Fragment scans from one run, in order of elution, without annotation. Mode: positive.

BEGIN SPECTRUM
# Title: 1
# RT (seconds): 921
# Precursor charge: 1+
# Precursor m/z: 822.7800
ProductMz	RelativeIntensity
234.9175	100
136.9404	100
332.8945	42
528.8479	10
430.8701	6
END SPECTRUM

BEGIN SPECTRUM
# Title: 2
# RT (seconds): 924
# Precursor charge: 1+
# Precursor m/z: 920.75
ProductMz	RelativeIntensity
234.9174	100
136.9405	70
332.8945	50
626.8224	9
528.8472	8
430.8709	3
END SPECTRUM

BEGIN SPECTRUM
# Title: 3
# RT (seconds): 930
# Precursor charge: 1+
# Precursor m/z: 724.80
ProductMz	RelativeIntensity
136.9404	100
234.9175	89
332.8944	34
528.8489	7
430.8694	4
END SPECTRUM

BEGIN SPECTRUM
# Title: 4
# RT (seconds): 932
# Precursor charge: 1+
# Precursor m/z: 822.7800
ProductMz	RelativeIntensity
234.9175	100
136.9404	97
332.8943	42
528.8549	13
430.8713	4
END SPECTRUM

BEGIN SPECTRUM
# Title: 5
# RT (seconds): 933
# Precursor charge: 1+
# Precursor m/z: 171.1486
ProductMz	RelativeIntensity
171.1495	100
89.0717	99
72.0452	56
END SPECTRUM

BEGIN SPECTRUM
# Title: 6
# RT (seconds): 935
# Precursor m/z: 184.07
ProductMz	RelativeIntensity
184.0736	100
86.0971	36
124.9999	15
60.0817	9
167.9141	2
END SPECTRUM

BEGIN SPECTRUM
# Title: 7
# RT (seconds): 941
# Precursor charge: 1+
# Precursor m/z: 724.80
ProductMz	RelativeIntensity
136.9404	100
234.9173	80
332.8943	28
176.8760	6
528.8482	4
END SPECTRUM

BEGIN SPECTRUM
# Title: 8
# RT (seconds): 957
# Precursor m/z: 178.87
ProductMz	RelativeIntensity
178.8737	100
88.0225	12
84.9784	1
82.0808	1
END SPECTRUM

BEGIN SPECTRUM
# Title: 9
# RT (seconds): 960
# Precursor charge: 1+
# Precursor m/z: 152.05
ProductMz	RelativeIntensity
152.0477	100
59.0740	22
58.0662	22
134.0810	3
143.8136	3
END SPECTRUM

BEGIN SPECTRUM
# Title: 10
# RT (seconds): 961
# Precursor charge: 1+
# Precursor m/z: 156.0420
ProductMz	RelativeIntensity
156.0424	100
74.0973	18
130.0632	14
110.0720	5
59.8983	3
59.0014	3
END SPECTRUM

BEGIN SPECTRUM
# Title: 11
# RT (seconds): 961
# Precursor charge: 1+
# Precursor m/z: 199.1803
ProductMz	RelativeIntensity
74.0974	100
199.1815	44
100.0762	32
111.1175	17
69.0708	12
175.9857	12
END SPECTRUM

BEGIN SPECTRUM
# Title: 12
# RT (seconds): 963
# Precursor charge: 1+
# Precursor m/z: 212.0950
ProductMz	RelativeIntensity
212.0954	100
88.0765	21
90.0921	5
90.8612	3
END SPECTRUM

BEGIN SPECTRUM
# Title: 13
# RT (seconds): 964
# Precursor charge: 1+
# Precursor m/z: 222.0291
ProductMz	RelativeIntensity
162.9561	100
222.0294	66
86.0971	42
176.0919	12
215.0145	6
END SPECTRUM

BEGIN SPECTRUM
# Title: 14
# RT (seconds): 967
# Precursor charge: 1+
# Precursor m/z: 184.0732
ProductMz	RelativeIntensity
184.0737	100
86.0972	42
125.0003	19
60.0818	10
END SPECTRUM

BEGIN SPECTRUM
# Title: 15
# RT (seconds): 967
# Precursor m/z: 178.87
ProductMz	RelativeIntensity
178.8739	100
88.0222	36
END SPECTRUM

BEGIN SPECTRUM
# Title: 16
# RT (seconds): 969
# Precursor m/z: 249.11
ProductMz	RelativeIntensity
160.9670	100
249.1084	69
161.0961	8
222.0403	6
END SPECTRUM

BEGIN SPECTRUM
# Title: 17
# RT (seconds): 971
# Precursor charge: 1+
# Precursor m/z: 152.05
ProductMz	RelativeIntensity
152.0476	100
59.0740	27
58.0662	20
104.9232	2
128.0296	2
95.0718	2
END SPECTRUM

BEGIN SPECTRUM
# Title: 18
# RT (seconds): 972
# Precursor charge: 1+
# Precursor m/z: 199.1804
ProductMz	RelativeIntensity
74.0973	100
199.1811	39
100.0764	37
69.0708	19
111.1175	17
175.9852	6
END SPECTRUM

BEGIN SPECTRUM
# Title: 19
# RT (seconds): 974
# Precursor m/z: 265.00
ProductMz	RelativeIntensity
241.9880	100
265.0039	86
223.9775	26
256.0027	22
END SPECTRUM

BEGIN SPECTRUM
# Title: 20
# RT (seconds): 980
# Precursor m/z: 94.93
ProductMz	RelativeIntensity
94.9302	100
68.0505	18
69.9884	14
END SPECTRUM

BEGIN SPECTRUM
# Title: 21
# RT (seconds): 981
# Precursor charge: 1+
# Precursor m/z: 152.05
ProductMz	RelativeIntensity
152.0475	100
59.0740	29
58.0662	19
END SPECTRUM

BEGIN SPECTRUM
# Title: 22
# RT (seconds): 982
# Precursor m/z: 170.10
ProductMz	RelativeIntensity
170.0968	100
89.0718	100
72.0453	55
83.0864	9
147.9089	5
END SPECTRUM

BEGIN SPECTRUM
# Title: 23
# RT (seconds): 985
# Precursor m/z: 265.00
ProductMz	RelativeIntensity
241.9880	100
223.9765	31
256.0047	31
95.9736	4
END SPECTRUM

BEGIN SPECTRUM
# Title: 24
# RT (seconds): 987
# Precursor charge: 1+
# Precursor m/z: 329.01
ProductMz	RelativeIntensity
98.9848	100
174.9927	28
176.9894	15
252.9968	5
END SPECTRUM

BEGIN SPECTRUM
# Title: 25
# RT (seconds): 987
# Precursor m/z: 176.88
ProductMz	RelativeIntensity
149.0236	100
88.0223	56
98.9849	36
88.0395	10
126.1179	10
END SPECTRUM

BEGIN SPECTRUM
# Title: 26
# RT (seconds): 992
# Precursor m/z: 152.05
ProductMz	RelativeIntensity
152.0476	100
59.0740	28
58.0661	26
132.8394	3
END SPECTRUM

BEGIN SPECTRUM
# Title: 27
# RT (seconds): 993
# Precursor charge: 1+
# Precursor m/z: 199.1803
ProductMz	RelativeIntensity
74.0973	100
199.1810	42
100.0764	32
69.0708	15
111.1174	14
175.9861	6
75.1008	3
72.0454	3
END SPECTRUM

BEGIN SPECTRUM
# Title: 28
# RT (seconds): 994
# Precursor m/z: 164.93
ProductMz	RelativeIntensity
164.9303	100
142.0352	63
119.0192	29
62.9827	20
160.0455	10
137.0292	6
END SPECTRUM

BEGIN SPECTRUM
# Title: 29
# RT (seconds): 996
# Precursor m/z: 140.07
ProductMz	RelativeIntensity
140.0684	100
116.9863	68
74.0973	58
98.9759	54
134.9968	52
56.9658	6
114.0896	4
71.9527	3
END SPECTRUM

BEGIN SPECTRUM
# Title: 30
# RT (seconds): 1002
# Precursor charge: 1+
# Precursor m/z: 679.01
ProductMz	RelativeIntensity
268.9989	100
186.9957	87
104.9930	43
515.0085	16
433.0044	10
128.9543	7
270.0006	3
END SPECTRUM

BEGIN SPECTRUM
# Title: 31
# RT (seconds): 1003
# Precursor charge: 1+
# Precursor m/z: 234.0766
ProductMz	RelativeIntensity
128.9539	100
144.9933	98
234.0768	50
112.0738	23
215.9533	5
222.2319	5
137.0350	5
57.0428	4
END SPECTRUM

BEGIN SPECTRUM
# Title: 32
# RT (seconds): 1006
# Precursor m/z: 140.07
ProductMz	RelativeIntensity
140.0685	100
74.0973	64
98.9760	32
116.9864	23
134.9968	18
114.0896	5
END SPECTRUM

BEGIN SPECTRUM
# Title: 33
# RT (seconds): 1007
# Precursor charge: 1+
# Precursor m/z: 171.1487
ProductMz	RelativeIntensity
171.1495	100
89.0717	77
72.0453	45
83.0863	9
END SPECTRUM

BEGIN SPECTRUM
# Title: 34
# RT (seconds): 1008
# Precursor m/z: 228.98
ProductMz	RelativeIntensity
64.9783	100
104.9929	66
168.9642	10
62.9827	6
END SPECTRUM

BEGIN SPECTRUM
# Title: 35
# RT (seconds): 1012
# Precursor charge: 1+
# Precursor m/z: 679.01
ProductMz	RelativeIntensity
268.9988	100
186.9957	80
104.9929	36
515.0092	13
433.0051	12
351.0029	4
270.0026	3
END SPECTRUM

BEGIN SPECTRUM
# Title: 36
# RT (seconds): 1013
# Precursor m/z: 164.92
ProductMz	RelativeIntensity
164.9189	100
62.9827	31
142.0351	22
119.0196	10
111.1177	5
93.8960	5
71.0042	5
END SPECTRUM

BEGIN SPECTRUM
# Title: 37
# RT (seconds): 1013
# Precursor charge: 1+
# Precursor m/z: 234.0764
ProductMz	RelativeIntensity
144.9932	100
128.9539	50
234.0776	48
112.0738	25
222.1152	5
122.9857	5
99.9720	5
END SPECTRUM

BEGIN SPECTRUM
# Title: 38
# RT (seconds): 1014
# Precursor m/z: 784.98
ProductMz	RelativeIntensity
292.9597	100
128.9538	37
620.9720	37
456.9662	34
374.9631	33
538.9692	31
702.9758	27
784.9814	20
268.9992	7
186.9959	6
END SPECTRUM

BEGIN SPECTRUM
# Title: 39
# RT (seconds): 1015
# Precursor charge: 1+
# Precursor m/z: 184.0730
ProductMz	RelativeIntensity
184.0737	100
86.0973	39
125.0003	13
60.0817	6
END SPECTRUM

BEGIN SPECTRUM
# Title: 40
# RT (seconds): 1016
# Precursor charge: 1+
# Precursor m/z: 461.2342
ProductMz	RelativeIntensity
379.2327	100
320.1571	19
461.2329	14
380.2348	9
END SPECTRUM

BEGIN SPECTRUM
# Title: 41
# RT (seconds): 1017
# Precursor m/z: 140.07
ProductMz	RelativeIntensity
140.0685	100
74.0973	60
116.9864	25
98.9759	20
134.9966	17
114.0895	7
71.9529	3
56.9657	2
END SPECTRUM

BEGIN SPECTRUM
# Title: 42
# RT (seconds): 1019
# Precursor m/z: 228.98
ProductMz	RelativeIntensity
64.9784	100
104.9929	45
168.9638	11
62.9827	6
END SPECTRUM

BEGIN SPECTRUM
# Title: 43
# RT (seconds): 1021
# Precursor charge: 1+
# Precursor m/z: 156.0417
ProductMz	RelativeIntensity
156.0424	100
74.0973	22
130.0636	14
148.1187	4
52.9499	3
END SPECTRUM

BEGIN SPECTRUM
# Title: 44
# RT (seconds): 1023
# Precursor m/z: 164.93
ProductMz	RelativeIntensity
164.9310	100
142.0351	52
62.9827	44
119.0195	14
126.8982	9
END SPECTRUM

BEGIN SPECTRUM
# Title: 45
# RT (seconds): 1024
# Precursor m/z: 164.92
ProductMz	RelativeIntensity
164.9207	100
142.0356	18
119.0197	6
62.9826	5
112.9097	3
63.9189	2
54.0682	2
END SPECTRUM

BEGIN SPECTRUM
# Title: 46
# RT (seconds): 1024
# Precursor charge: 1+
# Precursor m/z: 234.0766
ProductMz	RelativeIntensity
128.9538	100
144.9933	48
234.0772	34
112.0740	11
END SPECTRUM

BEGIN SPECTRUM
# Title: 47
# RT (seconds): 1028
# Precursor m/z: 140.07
ProductMz	RelativeIntensity
140.0686	100
74.0974	59
116.9865	36
98.9759	33
134.9969	23
71.9528	3
114.0894	3
56.9658	2
END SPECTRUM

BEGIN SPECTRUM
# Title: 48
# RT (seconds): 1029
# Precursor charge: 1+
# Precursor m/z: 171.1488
ProductMz	RelativeIntensity
171.1495	100
89.0717	87
72.0453	42
83.0865	3
END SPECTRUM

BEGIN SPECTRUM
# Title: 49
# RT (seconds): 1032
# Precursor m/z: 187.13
ProductMz	RelativeIntensity
104.9929	100
88.0223	33
187.1269	18
83.0863	5
END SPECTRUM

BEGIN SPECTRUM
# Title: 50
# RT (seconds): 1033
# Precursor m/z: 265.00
ProductMz	RelativeIntensity
241.9880	100
265.0037	73
223.9771	29
256.0029	22
END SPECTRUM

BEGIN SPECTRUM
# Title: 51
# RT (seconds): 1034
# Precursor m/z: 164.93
ProductMz	RelativeIntensity
164.9319	100
142.0353	67
62.9827	27
119.0194	27
101.0090	6
60.0604	5
84.9389	5
END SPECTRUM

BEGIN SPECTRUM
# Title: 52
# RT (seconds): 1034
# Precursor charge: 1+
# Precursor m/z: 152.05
ProductMz	RelativeIntensity
152.0477	100
59.0740	32
58.0662	26
64.8440	3
107.3589	3
79.6282	3
63.4472	2
80.1870	2
END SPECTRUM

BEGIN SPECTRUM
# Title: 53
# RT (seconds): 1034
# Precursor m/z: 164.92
ProductMz	RelativeIntensity
142.0352	100
164.9202	75
119.0195	37
62.9827	36
160.0462	13
137.0304	11
143.8181	9
END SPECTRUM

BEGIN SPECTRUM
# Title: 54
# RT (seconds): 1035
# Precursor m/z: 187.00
ProductMz	RelativeIntensity
104.9929	100
88.0223	66
83.0863	7
142.0687	3
END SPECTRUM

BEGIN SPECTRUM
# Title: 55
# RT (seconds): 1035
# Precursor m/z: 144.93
ProductMz	RelativeIntensity
144.9276	100
62.9828	34
121.9668	22
76.7573	4
65.5286	4
END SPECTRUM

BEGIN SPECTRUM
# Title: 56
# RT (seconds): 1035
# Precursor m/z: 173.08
ProductMz	RelativeIntensity
173.0790	100
98.9848	30
144.1267	6
164.0166	5
89.9407	4
55.0617	4
73.9841	4
74.1066	4
64.0063	4
62.0392	4
END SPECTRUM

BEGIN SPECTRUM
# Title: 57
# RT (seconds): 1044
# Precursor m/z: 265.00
ProductMz	RelativeIntensity
241.9876	100
265.0034	83
223.9772	31
256.0041	24
76.8838	3
END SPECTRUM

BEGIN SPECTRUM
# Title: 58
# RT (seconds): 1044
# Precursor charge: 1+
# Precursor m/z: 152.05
ProductMz	RelativeIntensity
152.0476	100
59.0740	27
58.0661	22
56.0216	2
END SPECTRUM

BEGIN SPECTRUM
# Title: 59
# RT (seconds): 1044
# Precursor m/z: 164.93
ProductMz	RelativeIntensity
164.9316	100
142.0353	96
119.0195	40
62.9827	36
160.0459	11
124.0251	10
75.9337	6
END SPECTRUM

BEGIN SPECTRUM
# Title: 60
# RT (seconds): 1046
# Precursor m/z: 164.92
ProductMz	RelativeIntensity
142.0352	100
119.0193	36
62.9827	24
137.0297	11
160.0450	10
102.0552	6
151.1447	6
52.0469	5
END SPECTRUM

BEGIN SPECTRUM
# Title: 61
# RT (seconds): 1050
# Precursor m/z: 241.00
ProductMz	RelativeIntensity
241.0037	100
213.9933	33
232.0043	8
223.9761	8
232.7662	6
117.0573	6
101.0457	6
143.1321	6
END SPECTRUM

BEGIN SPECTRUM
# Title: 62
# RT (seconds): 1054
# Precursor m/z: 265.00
ProductMz	RelativeIntensity
241.9878	100
223.9769	34
256.0040	24
END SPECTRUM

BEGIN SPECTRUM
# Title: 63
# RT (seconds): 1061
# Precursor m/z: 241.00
ProductMz	RelativeIntensity
241.0036	100
213.9930	24
232.0042	12
201.1989	6
END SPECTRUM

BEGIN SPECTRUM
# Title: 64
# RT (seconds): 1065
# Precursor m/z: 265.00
ProductMz	RelativeIntensity
241.9878	100
265.0038	74
223.9773	28
256.0033	24
242.0127	4
END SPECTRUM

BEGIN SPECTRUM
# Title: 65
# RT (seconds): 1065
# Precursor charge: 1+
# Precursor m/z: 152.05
ProductMz	RelativeIntensity
152.0475	100
59.0739	25
58.0662	18
134.0605	3
59.8949	2
77.9889	2
END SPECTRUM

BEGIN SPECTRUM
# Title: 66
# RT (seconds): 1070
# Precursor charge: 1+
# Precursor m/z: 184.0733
ProductMz	RelativeIntensity
184.0738	100
86.0972	42
125.0002	21
60.0818	9
END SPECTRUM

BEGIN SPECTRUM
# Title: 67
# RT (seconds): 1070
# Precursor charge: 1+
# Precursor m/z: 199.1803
ProductMz	RelativeIntensity
74.0973	100
199.1813	42
100.0765	24
69.0709	16
111.1174	14
175.9850	4
END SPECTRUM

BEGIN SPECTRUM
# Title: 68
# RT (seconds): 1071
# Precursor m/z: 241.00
ProductMz	RelativeIntensity
241.0037	100
213.9926	24
232.0032	22
62.9826	8
56.0444	4
END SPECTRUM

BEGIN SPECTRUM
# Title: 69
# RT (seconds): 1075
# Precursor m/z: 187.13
ProductMz	RelativeIntensity
88.0223	100
187.1268	69
83.0864	15
104.9930	5
END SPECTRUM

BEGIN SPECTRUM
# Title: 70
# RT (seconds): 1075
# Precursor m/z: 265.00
ProductMz	RelativeIntensity
241.9880	100
223.9771	32
256.0032	21
END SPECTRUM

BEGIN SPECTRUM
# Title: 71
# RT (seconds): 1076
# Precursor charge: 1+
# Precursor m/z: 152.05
ProductMz	RelativeIntensity
152.0476	100
59.0740	28
58.0662	19
134.0604	2
END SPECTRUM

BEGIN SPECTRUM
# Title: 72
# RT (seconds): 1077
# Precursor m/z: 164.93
ProductMz	RelativeIntensity
142.0352	100
164.9306	81
119.0194	36
102.0555	35
62.9827	15
160.0458	11
101.0086	7
101.8694	6
END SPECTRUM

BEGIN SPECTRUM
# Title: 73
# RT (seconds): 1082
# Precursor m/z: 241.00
ProductMz	RelativeIntensity
241.0039	100
213.9928	23
223.9790	6
232.0015	5
60.0455	4
END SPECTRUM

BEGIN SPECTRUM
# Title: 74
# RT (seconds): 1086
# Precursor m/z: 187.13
ProductMz	RelativeIntensity
88.0223	100
187.1266	72
83.0863	16
163.0187	3
END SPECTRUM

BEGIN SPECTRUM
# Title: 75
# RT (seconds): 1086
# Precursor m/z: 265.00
ProductMz	RelativeIntensity
241.9877	100
265.0038	72
223.9775	38
256.0031	26
END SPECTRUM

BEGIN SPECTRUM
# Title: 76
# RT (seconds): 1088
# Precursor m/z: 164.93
ProductMz	RelativeIntensity
164.9308	100
142.0352	90
62.9827	34
119.0192	28
102.0555	23
160.0460	11
124.0252	9
125.8616	6
97.9994	6
END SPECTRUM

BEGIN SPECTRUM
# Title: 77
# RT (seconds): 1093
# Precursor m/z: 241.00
ProductMz	RelativeIntensity
241.0040	100
213.9931	11
232.0040	9
223.9771	5
87.9069	5
50.0715	5
END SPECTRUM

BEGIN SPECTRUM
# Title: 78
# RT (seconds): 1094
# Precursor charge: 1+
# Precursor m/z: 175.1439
ProductMz	RelativeIntensity
130.0866	100
84.0816	96
175.1444	75
130.1228	15
98.9847	8
158.1178	4
131.0897	3
END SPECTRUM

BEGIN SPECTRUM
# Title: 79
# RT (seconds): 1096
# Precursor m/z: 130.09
ProductMz	RelativeIntensity
84.0815	100
130.0868	45
88.0764	4
114.0916	4
114.9618	4
END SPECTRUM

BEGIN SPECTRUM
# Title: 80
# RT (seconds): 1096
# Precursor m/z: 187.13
ProductMz	RelativeIntensity
88.0223	100
187.1267	60
83.0862	15
105.0490	3
128.9536	3
END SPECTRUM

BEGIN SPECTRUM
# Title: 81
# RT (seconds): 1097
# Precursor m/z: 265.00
ProductMz	RelativeIntensity
241.9879	100
223.9769	28
256.0037	23
END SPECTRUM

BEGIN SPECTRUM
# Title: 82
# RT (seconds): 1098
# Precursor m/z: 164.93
ProductMz	RelativeIntensity
164.9306	100
142.0351	82
119.0192	31
102.0554	16
62.9829	14
137.0297	10
124.0247	10
79.8833	8
127.9446	7
END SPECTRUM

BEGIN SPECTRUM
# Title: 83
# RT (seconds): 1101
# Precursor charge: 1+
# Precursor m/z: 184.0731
ProductMz	RelativeIntensity
184.0736	100
86.0971	42
125.0002	20
60.0818	10
END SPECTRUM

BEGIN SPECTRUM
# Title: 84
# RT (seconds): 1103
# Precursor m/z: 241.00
ProductMz	RelativeIntensity
241.0038	100
232.0032	22
213.9933	20
223.9772	6
60.0454	5
82.0029	4
51.9395	3
END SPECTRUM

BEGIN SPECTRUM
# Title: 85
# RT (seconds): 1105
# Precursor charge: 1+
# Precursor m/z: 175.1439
ProductMz	RelativeIntensity
130.0865	100
84.0816	87
175.1444	68
130.1229	17
98.9848	10
END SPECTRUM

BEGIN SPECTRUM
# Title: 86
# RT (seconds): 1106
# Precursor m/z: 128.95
ProductMz	RelativeIntensity
128.9538	100
62.9827	26
84.0816	16
55.0552	6
69.0707	2
END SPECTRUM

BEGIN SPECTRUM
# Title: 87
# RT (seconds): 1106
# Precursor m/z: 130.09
ProductMz	RelativeIntensity
84.0816	100
130.0864	44
88.0770	6
END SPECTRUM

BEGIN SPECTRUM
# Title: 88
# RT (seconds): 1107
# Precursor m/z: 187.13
ProductMz	RelativeIntensity
88.0223	100
187.1266	57
83.0862	17
142.0688	3
128.9536	3
END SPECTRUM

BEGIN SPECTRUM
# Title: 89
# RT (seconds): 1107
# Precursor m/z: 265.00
ProductMz	RelativeIntensity
241.9879	100
223.9773	36
256.0035	23
END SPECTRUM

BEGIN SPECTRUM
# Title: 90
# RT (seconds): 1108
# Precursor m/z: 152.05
ProductMz	RelativeIntensity
152.0476	100
59.0739	26
58.0662	20
99.0444	4
135.0808	2
END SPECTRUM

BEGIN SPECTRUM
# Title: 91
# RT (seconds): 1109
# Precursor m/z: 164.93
ProductMz	RelativeIntensity
142.0351	100
164.9308	91
119.0193	37
62.9827	15
160.0458	10
137.0294	8
102.0560	7
153.9514	6
END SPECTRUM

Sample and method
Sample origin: Microbacterium_sp
Instrument: Q Exactive
Preparation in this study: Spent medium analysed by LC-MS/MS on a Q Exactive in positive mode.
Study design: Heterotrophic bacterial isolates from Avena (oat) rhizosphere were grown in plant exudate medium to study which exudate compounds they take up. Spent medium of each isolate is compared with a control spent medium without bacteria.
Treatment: bacterial isolate incubation in plant exudates
Strain: URHA0036
Method: Q Exactive, positive mode, LC-MS/MS
Material: spent medium
Dataset: Avena isolates exudates uptake
Keywords: Avena, isolates, exudates, uptake
